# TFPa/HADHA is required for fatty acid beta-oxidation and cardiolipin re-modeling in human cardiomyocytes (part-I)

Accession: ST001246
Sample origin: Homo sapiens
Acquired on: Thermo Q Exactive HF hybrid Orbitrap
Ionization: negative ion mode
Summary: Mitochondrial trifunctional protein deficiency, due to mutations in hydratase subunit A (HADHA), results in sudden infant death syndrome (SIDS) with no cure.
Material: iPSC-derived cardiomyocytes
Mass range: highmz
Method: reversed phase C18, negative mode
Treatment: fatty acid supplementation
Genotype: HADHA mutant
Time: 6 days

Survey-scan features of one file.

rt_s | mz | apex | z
515 | 1496.477 | 1.7e4 | -
515 | 1410.030 | 1.5e4 | -
515 | 1560.971 | 1.2e5 | 1
515 | 1637.952 | 8.7e4 | -
515 | 1655.968 | 7.5e4 | 1
515 | 1643.941 | 4.2e4 | -
515 | 1618.916 | 2.5e4 | -
515 | 1484.001 | 2.5e4 | -
515 | 1222.911 | 2.3e4 | -
515 | 1647.968 | 8.0e4 | 1
515 | 1595.949 | 5.0e4 | 1
515 | 1659.944 | 4.5e4 | -
515 | 1476.278 | 3.0e4 | -
515 | 1681.951 | 3.0e4 | -
515 | 1695.911 | 2.4e4 | -
515 | 1516.955 | 2.3e4 | -
515 | 1724.941 | 2.2e4 | -
515 | 1627.947 | 2.1e4 | -
516 | 1602.970 | 7.3e4 | -
516 | 1604.960 | 3.6e4 | -
516 | 1678.957 | 2.7e4 | -
516 | 1720.944 | 2.3e4 | 1
516 | 1483.008 | 2.2e4 | -
516 | 1495.474 | 2.0e4 | -
516 | 1279.998 | 1.6e4 | -
516 | 1584.960 | 1.0e5 | -
516 | 1746.954 | 2.4e4 | -
516 | 1684.979 | 2.2e4 | -
516 | 1686.945 | 2.1e4 | -
516 | 1458.989 | 1.2e5 | -
516 | 1599.907 | 2.9e4 | 1
516 | 1518.928 | 2.1e4 | -
516 | 1698.898 | 2.0e4 | 1
516 | 1670.947 | 2.0e4 | -
516 | 1741.934 | 2.0e4 | 1
517 | 1611.950 | 1.8e4 | -
517 | 1457.987 | 1.2e5 | -
517 | 1640.924 | 6.6e4 | -
517 | 1664.968 | 6.0e4 | -
517 | 1683.969 | 3.2e4 | -
517 | 1542.970 | 3.1e4 | -
517 | 1730.978 | 3.1e4 | -
517 | 1719.935 | 2.5e4 | -
517 | 1549.921 | 2.5e4 | -
517 | 1680.943 | 2.4e4 | -
517 | 1685.961 | 2.1e4 | -
517 | 1268.853 | 2.1e4 | 1
517 | 1700.895 | 1.9e4 | -
517 | 1687.959 | 1.7e4 | -
517 | 1766.961 | 1.6e4 | -
517 | 1568.971 | 2.7e4 | -
517 | 1441.996 | 2.5e4 | -
517 | 1605.975 | 2.4e4 | -
517 | 1294.866 | 2.2e4 | -
517 | 1594.930 | 2.0e4 | -
517 | 1689.938 | 1.9e4 | -
517 | 1673.851 | 1.8e4 | 1
518 | 1478.224 | 1.6e4 | -
518 | 1461.972 | 8.7e4 | -
518 | 1623.992 | 2.0e4 | -
518 | 1560.375 | 7.5e4 | 1
518 | 1440.993 | 6.6e4 | -
518 | 1533.356 | 5.6e4 | 1
518 | 1543.383 | 5.2e4 | 1
519 | 1347.933 | 2.5e4 | -
519 | 1544.946 | 2.1e4 | -
519 | 1779.944 | 1.6e4 | -
519 | 1663.972 | 3.8e4 | -
520 | 1429.955 | 1.6e4 | -
520 | 1625.924 | 1.5e4 | -
520 | 1395.930 | 4.8e4 | 1
520 | 1407.973 | 4.5e4 | 1
520 | 1547.980 | 3.1e4 | -
520 | 1348.935 | 2.5e4 | -
520 | 1485.979 | 7.2e4 | 1
520 | 1609.978 | 7.0e4 | 1
520 | 1433.987 | 6.8e4 | -
520 | 1608.000 | 6.6e4 | -
520 | 1666.946 | 2.9e4 | -
520 | 1628.986 | 2.4e4 | -
520 | 1682.990 | 2.2e4 | -
520 | 1668.949 | 2.2e4 | -
520 | 1588.999 | 1.6e4 | -
520 | 1295.875 | 1.6e4 | -
521 | 1673.990 | 2.1e4 | -
521 | 1593.993 | 1.9e4 | -
522 | 1607.004 | 1.0e5 | -
522 | 1434.990 | 5.6e4 | -
522 | 1545.976 | 4.9e4 | 1
522 | 1586.982 | 4.8e4 | 1
522 | 1591.990 | 3.7e4 | 1
522 | 1603.951 | 2.2e4 | -
522 | 1502.238 | 1.7e4 | 1
522 | 1608.977 | 8.9e4 | -
522 | 1688.006 | 3.6e4 | 1
522 | 1444.936 | 2.4e4 | -
522 | 1455.973 | 2.4e4 | 1
522 | 1674.994 | 2.2e4 | -
522 | 1629.982 | 1.7e4 | 1
522 | 1681.985 | 2.4e4 | -
522 | 1501.787 | 1.5e4 | 1
522 | 1487.992 | 3.4e4 | 1
523 | 1606.003 | 1.0e5 | -
523 | 1667.948 | 3.2e4 | -
523 | 1479.904 | 2.1e4 | 1
523 | 1550.007 | 1.8e4 | 1
523 | 1548.984 | 1.8e4 | -
523 | 1613.971 | 1.8e4 | -
523 | 1629.952 | 1.6e4 | -
525 | 1469.945 | 8.2e4 | -
525 | 1611.981 | 5.8e4 | 1
525 | 1551.938 | 4.6e4 | -
525 | 1270.869 | 4.2e4 | 1
525 | 1587.918 | 3.2e4 | -
525 | 1310.862 | 3.1e4 | 1
525 | 1409.981 | 2.9e4 | -
525 | 1443.931 | 2.7e4 | -
525 | 1627.979 | 2.5e4 | -
525 | 1610.962 | 2.3e4 | -
525 | 1427.194 | 2.2e4 | -
525 | 1687.968 | 2.0e4 | -
525 | 1298.893 | 2.0e4 | -
525 | 1491.026 | 1.8e4 | -
525 | 1715.943 | 1.8e4 | -
525 | 1735.948 | 1.7e4 | -
525 | 1680.957 | 1.7e4 | -
525 | 1510.950 | 6.2e4 | -
525 | 1598.950 | 4.1e4 | -
525 | 1671.918 | 3.0e4 | -
525 | 1741.951 | 1.9e4 | -
526 | 1629.922 | 2.9e4 | 1
526 | 1627.943 | 2.3e4 | -
526 | 1410.989 | 2.5e4 | -
526 | 1548.908 | 2.5e4 | -
526 | 1566.962 | 2.4e4 | -
526 | 1707.966 | 2.3e4 | -
526 | 1285.848 | 5.1e4 | -
526 | 1511.956 | 4.8e4 | -
526 | 1597.956 | 4.3e4 | -
526 | 1587.943 | 3.3e4 | 1
526 | 1459.015 | 4.5e4 | -
526 | 1435.999 | 4.1e4 | -
526 | 1509.929 | 3.9e4 | -
526 | 1608.936 | 3.6e4 | -
526 | 1695.945 | 3.6e4 | 1
526 | 1620.928 | 3.1e4 | -
526 | 1460.996 | 3.0e4 | -
526 | 1594.936 | 2.8e4 | -
526 | 1426.373 | 2.8e4 | -
526 | 1322.904 | 2.4e4 | -
527 | 1501.912 | 1.5e4 | -
527 | 1409.358 | 3.7e4 | -
527 | 1691.946 | 2.3e4 | -
527 | 1722.965 | 2.0e4 | -
527 | 1615.941 | 9.6e4 | -
527 | 1284.847 | 6.6e4 | -
527 | 1514.976 | 4.8e4 | -
527 | 1431.001 | 4.6e4 | -
527 | 1636.939 | 4.1e4 | -
527 | 1517.959 | 3.6e4 | -
527 | 1424.383 | 3.3e4 | 1
527 | 1713.956 | 3.2e4 | -
527 | 1735.955 | 2.8e4 | -
527 | 1644.938 | 2.6e4 | -
527 | 1427.366 | 1.6e4 | -
528 | 1410.364 | 5.6e4 | 1
528 | 1653.948 | 5.2e4 | -
528 | 1575.914 | 5.1e4 | -
528 | 1655.950 | 4.9e4 | 1
528 | 1554.937 | 5.9e4 | -
528 | 1646.947 | 3.1e4 | -
528 | 1594.910 | 2.8e4 | -
528 | 1470.953 | 1.1e5 | -
528 | 1437.978 | 5.7e4 | -
528 | 1222.908 | 5.3e4 | -
528 | 1610.943 | 4.8e4 | -
528 | 1452.333 | 4.3e4 | -
528 | 1714.962 | 4.3e4 | -
528 | 1512.973 | 4.3e4 | -
529 | 1577.969 | 1.3e5 | -
529 | 1538.977 | 1.1e5 | -
529 | 1617.927 | 1.1e5 | 1
529 | 1452.272 | 8.9e4 | 2
529 | 1451.720 | 8.9e4 | -
529 | 1552.938 | 8.6e4 | 1
529 | 1600.010 | 8.0e4 | 1
529 | 1513.971 | 7.9e4 | -
529 | 1454.175 | 7.7e4 | -
529 | 1515.952 | 7.0e4 | 1
529 | 1589.895 | 6.3e4 | -
529 | 1567.943 | 6.0e4 | 1
529 | 1705.972 | 5.7e4 | 1
529 | 1592.903 | 5.2e4 | 1
529 | 1699.943 | 5.0e4 | -
529 | 1484.984 | 3.7e4 | -
529 | 1530.042 | 1.2e5 | -
529 | 1471.474 | 1.0e5 | 1
529 | 1571.952 | 9.4e4 | -
529 | 1642.951 | 5.6e4 | -
529 | 1475.198 | 4.8e4 | -
529 | 1547.913 | 4.1e4 | -
529 | 1672.928 | 2.1e4 | -
529 | 1525.914 | 3.9e4 | 1
529 | 1223.911 | 3.5e4 | -
530 | 1578.968 | 1.1e5 | -
530 | 1296.887 | 6.8e4 | -
530 | 1713.959 | 3.8e4 | -
530 | 1608.930 | 3.7e4 | 1
530 | 1574.905 | 7.0e4 | -
530 | 1564.954 | 3.4e4 | -
530 | 1659.971 | 4.9e4 | 1
530 | 1588.961 | 3.1e4 | -
530 | 1572.954 | 8.6e4 | -
530 | 1297.890 | 6.4e4 | -
530 | 1719.983 | 4.8e4 | 1
530 | 1474.195 | 4.5e4 | -
530 | 1527.920 | 4.2e4 | -
530 | 1607.936 | 4.2e4 | -
530 | 1696.940 | 3.6e4 | -
530 | 1620.923 | 2.4e4 | -
530 | 1573.905 | 5.8e4 | -
530 | 1563.965 | 4.9e4 | -
530 | 1635.943 | 4.8e4 | -
530 | 1654.951 | 4.7e4 | -
530 | 1435.996 | 3.7e4 | -
530 | 1484.480 | 3.5e4 | -
530 | 1614.941 | 1.1e5 | -
530 | 1644.940 | 4.6e4 | -
530 | 1474.477 | 3.7e4 | -
530 | 1692.955 | 2.9e4 | -
530 | 1464.991 | 2.8e4 | -
531 | 1485.478 | 2.0e4 | -
531 | 1616.918 | 1.0e5 | -
531 | 1453.830 | 4.3e4 | -
531 | 1664.996 | 2.9e4 | -
531 | 1691.944 | 2.7e4 | -
531 | 1736.961 | 2.5e4 | -
531 | 1548.909 | 2.3e4 | -
531 | 1224.914 | 2.0e4 | -
531 | 1565.958 | 2.0e4 | -
531 | 1743.961 | 2.0e4 | -
531 | 1640.961 | 1.0e5 | 1
531 | 1561.960 | 8.6e4 | -
531 | 1436.976 | 4.4e4 | -
531 | 1597.964 | 3.9e4 | -
531 | 1661.963 | 3.8e4 | -
531 | 1478.231 | 3.6e4 | 1
531 | 1587.974 | 3.3e4 | -
531 | 1278.979 | 3.3e4 | -
531 | 1717.936 | 2.7e4 | -
531 | 1590.903 | 6.4e4 | 1
531 | 1643.940 | 6.0e4 | -
531 | 1634.952 | 6.0e4 | -
531 | 1649.982 | 5.4e4 | -
531 | 1626.963 | 4.3e4 | -
531 | 1700.944 | 3.9e4 | -
531 | 1484.982 | 3.7e4 | -
531 | 1697.929 | 2.9e4 | 1
531 | 1651.981 | 2.8e4 | -
531 | 1723.960 | 2.6e4 | -
532 | 1645.945 | 4.0e4 | -
532 | 1662.950 | 3.1e4 | -
532 | 1681.938 | 1.8e4 | -
532 | 1518.967 | 1.7e4 | -
532 | 1273.886 | 1.7e4 | -
532 | 1629.917 | 2.2e4 | -
532 | 1407.976 | 1.6e4 | -
532 | 1602.926 | 2.2e4 | -
532 | 1742.963 | 2.0e4 | -
532 | 1575.987 | 1.0e5 | -
532 | 1562.983 | 8.9e4 | -
532 | 1586.978 | 7.2e4 | -
532 | 1664.008 | 6.6e4 | -
532 | 1414.985 | 5.4e4 | -
532 | 1657.984 | 4.9e4 | 1
532 | 1279.988 | 4.3e4 | -
532 | 1564.986 | 3.6e4 | -
532 | 1679.965 | 3.5e4 | -
532 | 1722.961 | 2.9e4 | -
532 | 1379.989 | 2.8e4 | -
532 | 1671.917 | 2.8e4 | -
532 | 1600.915 | 2.7e4 | -
532 | 1646.950 | 2.2e4 | -
532 | 1701.902 | 1.9e4 | -
532 | 1487.019 | 1.7e4 | -
533 | 1522.980 | 7.9e4 | -
533 | 1483.021 | 6.7e4 | -
533 | 1714.975 | 2.2e4 | -
533 | 1627.023 | 2.0e4 | -
533 | 1736.963 | 1.8e4 | -
533 | 1708.939 | 1.6e4 | 1
533 | 1271.875 | 1.8e4 | -
533 | 1433.987 | 1.1e5 | -
533 | 1521.975 | 7.9e4 | -
533 | 1567.981 | 7.3e4 | 1
533 | 1563.993 | 7.2e4 | -
533 | 1576.987 | 6.4e4 | -
533 | 1604.984 | 4.7e4 | 1
533 | 1650.986 | 4.1e4 | -
533 | 1667.979 | 3.4e4 | 1
533 | 1666.009 | 3.1e4 | -
533 | 1540.982 | 2.7e4 | -
533 | 1725.957 | 2.2e4 | -
533 | 1739.970 | 2.0e4 | -
533 | 1683.945 | 1.7e4 | -
533 | 1727.948 | 1.6e4 | -
533 | 1483.999 | 3.3e4 | -
533 | 1486.020 | 2.5e4 | -
533 | 1685.971 | 1.9e4 | -
533 | 1588.977 | 1.7e4 | -
533 | 1374.952 | 1.7e4 | -
533 | 1630.914 | 1.5e4 | -
533 | 1740.929 | 1.5e4 | -
534 | 1434.990 | 9.0e4 | -
534 | 1665.013 | 6.0e4 | -
534 | 1598.973 | 2.4e4 | -
534 | 1682.964 | 1.7e4 | -
534 | 1446.954 | 1.5e4 | -
534 | 1585.975 | 1.2e5 | -
534 | 1413.981 | 6.2e4 | -
534 | 1603.976 | 4.3e4 | -
534 | 1666.982 | 2.6e4 | -
534 | 1479.192 | 2.6e4 | -
534 | 1680.976 | 2.2e4 | -
534 | 1601.923 | 1.9e4 | -
534 | 1595.956 | 1.7e4 | -
534 | 1322.903 | 1.6e4 | -
535 | 1626.008 | 1.9e4 | -
535 | 1698.933 | 1.8e4 | -
535 | 1415.989 | 2.4e4 | 1
537 | 1462.004 | 7.8e4 | 1
537 | 1482.990 | 3.7e4 | -
538 | 1635.395 | 9.0e4 | 1
538 | 1608.377 | 5.3e4 | 1
538 | 1634.395 | 5.3e4 | -
538 | 1607.376 | 3.1e4 | -
538 | 1617.407 | 2.5e4 | 1
539 | 1466.015 | 1.2e5 | 1
539 | 1409.989 | 5.0e4 | 1
539 | 1487.998 | 4.3e4 | 1
539 | 1349.951 | 3.5e4 | 1
539 | 1608.023 | 3.4e4 | 1
539 | 1611.996 | 2.6e4 | -
539 | 1457.990 | 2.1e4 | -
539 | 1431.971 | 2.0e4 | 1
539 | 1547.992 | 1.6e4 | -
540 | 1610.995 | 2.9e4 | -
542 | 1436.004 | 5.9e4 | 1
542 | 1532.058 | 2.5e4 | 1
542 | 1458.990 | 1.8e4 | -
543 | 1608.000 | 1.7e4 | -
544 | 1482.920 | 2.1e4 | 1
544 | 1377.973 | 5.0e4 | -
544 | 1567.899 | 1.6e4 | -
545 | 1530.044 | 1.1e5 | 1
545 | 1532.984 | 8.9e4 | -
545 | 1509.937 | 7.3e4 | 1
545 | 1397.948 | 4.7e4 | 1
545 | 1512.968 | 4.3e4 | 1
545 | 1552.033 | 3.6e4 | -
545 | 1412.001 | 2.9e4 | -
545 | 1599.971 | 2.9e4 | 1
545 | 1481.917 | 1.8e4 | -
545 | 1378.977 | 1.8e4 | -
545 | 1299.905 | 4.3e4 | -
545 | 1613.995 | 4.0e4 | 1
545 | 1438.014 | 3.8e4 | 1
545 | 1297.889 | 2.4e4 | -
545 | 1589.940 | 2.1e4 | 1
545 | 1528.936 | 1.7e4 | -
545 | 1530.934 | 1.6e4 | -
546 | 1517.966 | 4.3e4 | 1
546 | 1554.960 | 2.9e4 | -
546 | 1531.971 | 9.1e4 | -
546 | 1507.937 | 8.4e4 | 1
546 | 1298.901 | 5.9e4 | -
546 | 1272.884 | 3.9e4 | 1
546 | 1592.911 | 3.7e4 | -
546 | 1491.953 | 3.0e4 | -
546 | 1607.970 | 2.5e4 | 1
546 | 1413.005 | 2.2e4 | -
546 | 1611.967 | 2.1e4 | -
546 | 1529.931 | 2.1e4 | -
546 | 1636.977 | 1.9e4 | -
546 | 1514.981 | 1.6e4 | -
546 | 1428.207 | 1.6e4 | -
546 | 1632.953 | 1.6e4 | -
546 | 1296.886 | 3.4e4 | -
546 | 1573.967 | 2.5e4 | 1
546 | 1642.003 | 2.4e4 | -
546 | 1576.930 | 1.7e4 | -
546 | 1300.910 | 1.9e4 | -
547 | 1484.377 | 2.3e4 | 1
547 | 1591.914 | 3.0e4 | -
547 | 1708.995 | 1.6e4 | -
547 | 1577.929 | 1.5e4 | -
547 | 1637.956 | 1.8e4 | 1
548 | 1497.975 | 9.1e4 | 1
548 | 1543.981 | 7.4e4 | 1
548 | 1640.009 | 6.9e4 | 1
